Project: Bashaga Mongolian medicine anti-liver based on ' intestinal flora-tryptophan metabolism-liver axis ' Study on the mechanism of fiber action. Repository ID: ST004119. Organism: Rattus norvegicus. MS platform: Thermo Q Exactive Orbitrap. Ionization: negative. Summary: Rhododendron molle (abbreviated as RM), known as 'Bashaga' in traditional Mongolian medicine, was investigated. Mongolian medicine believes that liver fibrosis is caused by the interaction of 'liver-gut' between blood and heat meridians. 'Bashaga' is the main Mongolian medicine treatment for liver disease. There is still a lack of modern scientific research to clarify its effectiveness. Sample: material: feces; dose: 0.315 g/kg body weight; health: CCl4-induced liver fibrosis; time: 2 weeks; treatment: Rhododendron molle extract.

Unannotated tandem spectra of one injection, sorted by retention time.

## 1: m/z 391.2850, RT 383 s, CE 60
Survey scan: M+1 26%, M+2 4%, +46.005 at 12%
{391.2839, 100} {139.9046, 61} {57.0331, 50} {256.7725, 47}

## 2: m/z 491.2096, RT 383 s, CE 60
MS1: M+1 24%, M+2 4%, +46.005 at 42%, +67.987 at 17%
{78.9574, 100} {92.3420, 79} {61.9869, 28} {284.5370, 15}
{411.8414, 15} {54.2191, 13} {67.4326, 13} {55.3316, 13}
{60.5008, 12}

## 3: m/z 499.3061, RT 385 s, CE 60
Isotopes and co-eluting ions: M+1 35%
{92.3420, 100} {96.9586, 39} {61.9868, 30} {55.0322, 18}
{74.5687, 18} {53.3176, 15}

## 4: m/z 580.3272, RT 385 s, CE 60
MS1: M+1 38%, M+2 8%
{116.0492, 100} {144.0444, 59} {331.0395, 7} {146.0588, 7}
{170.8076, 7} {253.8389, 7} {301.2895, 7} {563.8516, 7}
{305.3750, 6} {131.0364, 6}

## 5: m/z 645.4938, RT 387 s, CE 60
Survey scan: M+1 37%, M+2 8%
{61.9867, 100} {126.9692, 65} {288.8979, 50} {74.0476, 49}

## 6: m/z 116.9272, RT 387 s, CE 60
{99.9244, 100} {116.9271, 13} {100.9246, 9}

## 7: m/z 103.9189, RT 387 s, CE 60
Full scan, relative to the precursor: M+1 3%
{103.9185, 100} {92.3428, 96} {87.9238, 54} {77.2884, 23}
{68.7647, 20}

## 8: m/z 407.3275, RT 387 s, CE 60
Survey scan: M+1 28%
{92.3449, 100} {92.3401, 80} {80.9632, 69} {359.1927, 61}
{61.9867, 60} {86.7397, 58} {90.5709, 58} {71.3570, 53}
{68.2605, 51} {104.8328, 51} {57.6256, 50} {62.7492, 49}
{80.5180, 46} {73.5780, 45}

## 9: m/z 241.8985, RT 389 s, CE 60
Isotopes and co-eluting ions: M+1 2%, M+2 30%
{103.9188, 100} {61.9869, 18}

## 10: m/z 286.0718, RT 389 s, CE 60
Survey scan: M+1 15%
{107.0362, 100} {93.0335, 7} {92.0488, 4} {57.0438, 4}

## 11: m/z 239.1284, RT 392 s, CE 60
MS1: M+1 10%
{101.9235, 100} {139.0388, 35} {95.0486, 29} {61.9869, 12}
{119.9985, 6} {62.9754, 6}

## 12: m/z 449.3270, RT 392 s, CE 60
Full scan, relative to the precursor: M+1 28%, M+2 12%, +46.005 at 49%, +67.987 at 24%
{392.7946, 100} {171.1363, 91} {449.3251, 86} {137.1703, 84}

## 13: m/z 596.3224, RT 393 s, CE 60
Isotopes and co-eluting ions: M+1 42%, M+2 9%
{160.0394, 100} {78.9576, 38} {395.7017, 34} {132.0441, 33}
{61.9868, 33} {432.9532, 32} {94.9204, 29} {72.9423, 27}
{109.8451, 27} {203.1151, 27} {51.0136, 21}

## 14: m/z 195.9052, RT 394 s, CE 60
{103.9188, 100} {61.9869, 21} {160.8411, 10}

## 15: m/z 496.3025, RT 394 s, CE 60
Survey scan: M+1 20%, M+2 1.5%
{61.9869, 100} {96.9585, 12}

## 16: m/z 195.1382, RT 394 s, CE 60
{103.9188, 100} {160.8409, 35} {61.9869, 22}

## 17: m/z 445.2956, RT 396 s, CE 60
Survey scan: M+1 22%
{92.3411, 100} {71.0490, 26} {354.9251, 24} {177.4860, 21}
{85.3957, 19} {129.2957, 18}

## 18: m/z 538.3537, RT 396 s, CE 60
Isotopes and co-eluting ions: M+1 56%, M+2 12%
{61.9869, 100} {96.9589, 60} {474.7169, 58} {129.0189, 53}

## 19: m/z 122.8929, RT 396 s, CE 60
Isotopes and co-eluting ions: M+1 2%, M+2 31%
{92.3443, 100} {66.2835, 75} {93.8729, 70}

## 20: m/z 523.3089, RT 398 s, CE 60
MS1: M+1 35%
{79.9559, 100} {96.9585, 20} {95.9508, 10} {151.0059, 8}
{78.9573, 7} {61.9868, 7} {429.1392, 5} {347.6534, 4}

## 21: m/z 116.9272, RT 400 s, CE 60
{99.9243, 100} {116.9271, 17} {100.9244, 9}

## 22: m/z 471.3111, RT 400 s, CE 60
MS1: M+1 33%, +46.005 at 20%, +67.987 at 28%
{96.9080, 100} {184.8776, 93} {449.7299, 90} {261.7843, 82}
{60.8910, 77} {131.9747, 74}

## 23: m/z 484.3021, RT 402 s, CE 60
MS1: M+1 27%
{61.9869, 100} {92.3421, 4}

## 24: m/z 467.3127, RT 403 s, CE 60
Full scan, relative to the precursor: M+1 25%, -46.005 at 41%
{96.9589, 100} {92.3419, 77} {78.9576, 63} {140.3539, 48}
{227.5483, 48} {67.4064, 46} {57.1106, 43} {55.9258, 38}

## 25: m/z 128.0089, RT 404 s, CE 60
{92.3435, 100} {70.3252, 47} {93.7305, 46} {53.9458, 43}
{50.4020, 40} {53.4108, 38} {53.0081, 38}

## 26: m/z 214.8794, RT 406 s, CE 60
{122.8928, 100} {61.9869, 56} {144.0077, 7}

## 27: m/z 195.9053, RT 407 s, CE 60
{103.9188, 100} {61.9869, 17} {160.8407, 15}

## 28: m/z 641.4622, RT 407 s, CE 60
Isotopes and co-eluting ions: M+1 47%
{92.3402, 100} {622.7404, 54} {220.2521, 46} {388.6764, 45}
{238.5578, 41} {53.7816, 40} {71.2267, 38} {59.6995, 36}
{71.5042, 34} {52.3781, 31}

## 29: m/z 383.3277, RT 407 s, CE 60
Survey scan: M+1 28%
{296.5158, 100} {153.2078, 93} {223.6795, 93} {76.7578, 92}

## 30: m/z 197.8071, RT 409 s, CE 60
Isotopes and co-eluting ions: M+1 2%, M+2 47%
{162.8378, 100} {61.9869, 44} {160.8411, 41} {103.9186, 7}
{104.9189, 6} {68.0927, 4}

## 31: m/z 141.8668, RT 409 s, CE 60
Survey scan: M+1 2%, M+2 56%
{141.8668, 100} {107.4767, 99} {92.4292, 93} {126.1138, 83}
{106.8651, 76} {75.7874, 76} {58.4746, 74}

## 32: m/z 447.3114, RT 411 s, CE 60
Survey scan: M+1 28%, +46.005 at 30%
{57.0328, 100} {434.0671, 97} {139.9259, 78} {116.1372, 67}

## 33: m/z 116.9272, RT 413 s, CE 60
{99.9244, 100} {116.9271, 16} {100.9245, 10}

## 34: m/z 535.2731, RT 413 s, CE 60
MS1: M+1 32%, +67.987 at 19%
{79.9558, 100} {96.9582, 43} {95.9503, 30} {83.0486, 15}
{61.9870, 13} {163.0050, 13} {350.1088, 11} {294.7684, 11}
{234.8233, 11} {53.8986, 9} {67.8812, 8} {51.9249, 8}
{71.0017, 8}

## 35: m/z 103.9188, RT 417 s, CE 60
{103.9187, 100} {92.3442, 70} {87.9240, 34} {92.3390, 31}
{75.8569, 20}

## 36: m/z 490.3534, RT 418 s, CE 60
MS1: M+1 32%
{116.0704, 100} {61.9866, 60} {81.9781, 19} {398.7282, 18}
{487.7262, 16} {56.9172, 14}

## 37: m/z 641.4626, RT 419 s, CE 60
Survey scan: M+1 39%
{559.5383, 100} {222.1935, 99} {151.9711, 94} {601.9852, 92}
{161.9812, 90} {96.0509, 86}

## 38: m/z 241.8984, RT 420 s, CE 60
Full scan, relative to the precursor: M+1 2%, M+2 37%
{103.9188, 100} {61.9869, 22}

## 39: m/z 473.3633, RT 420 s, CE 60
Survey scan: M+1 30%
{79.9558, 100} {179.7818, 87} {107.0486, 78} {61.9867, 77}
{243.0225, 75} {158.9808, 71} {56.0880, 62}

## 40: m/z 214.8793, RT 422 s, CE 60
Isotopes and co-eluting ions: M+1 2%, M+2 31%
{122.8928, 100} {61.9869, 57} {144.0078, 8}
